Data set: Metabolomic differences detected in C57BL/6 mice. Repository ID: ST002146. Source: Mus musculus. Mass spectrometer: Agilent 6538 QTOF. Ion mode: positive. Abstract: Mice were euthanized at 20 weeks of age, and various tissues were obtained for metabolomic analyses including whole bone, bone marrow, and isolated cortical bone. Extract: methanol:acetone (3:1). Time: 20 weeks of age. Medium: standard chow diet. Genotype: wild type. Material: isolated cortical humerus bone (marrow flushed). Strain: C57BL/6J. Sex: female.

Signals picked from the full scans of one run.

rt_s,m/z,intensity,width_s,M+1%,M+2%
238,213.952,2.3e3,10,-,-
238,106.948,2.1e3,15,-,-
238,660.648,1.8e3,12,-,-
238,444.793,1.8e3,11,-,-
238,560.711,1.8e3,10,-,-
238,426.825,1.6e3,8,-,-
238,458.771,1.6e3,11,-,-
238,644.674,1.6e3,7,-,-
238,655.349,1.5e3,7,-,-
238,227.158,1.5e3,5,-,-
238,658.906,1.4e3,8,-,-
240,242.922,4.0e3,11,-,-
240,226.948,3.2e3,14,-,-
240,248.142,2.3e3,11,-,-
240,158.959,1.5e3,11,-,-
241,624.341,9.1e3,12,63,-
241,610.352,9.1e3,11,34,-
241,151.126,4.0e3,15,-,-
241,166.133,3.3e3,16,-,-
241,669.302,3.2e3,10,-,-
241,627.326,2.6e3,10,-,-
241,694.430,2.6e3,8,-,-
241,282.277,2.5e3,46,-,-
243,1213.696,4.7e3,11,59,-
243,448.866,3.8e3,27,-,-
243,147.087,2.7e3,44,-,-
243,214.141,2.1e3,29,-,-
243,131.959,1.9e3,8,-,-
244,203.929,1.0e4,37,-,-
244,392.909,5.9e3,27,-,-
244,1209.717,5.1e3,11,76,33
244,408.882,4.6e3,26,-,-
244,376.930,4.1e3,10,-,-
244,613.836,3.0e3,23,-,-
244,611.839,2.9e3,23,-,-
244,905.829,2.7e3,22,-,-
244,716.851,2.5e3,7,-,-
244,366.896,2.3e3,8,-,-
244,1194.747,1.5e3,7,-,-
245,137.106,9.5e3,18,-,-
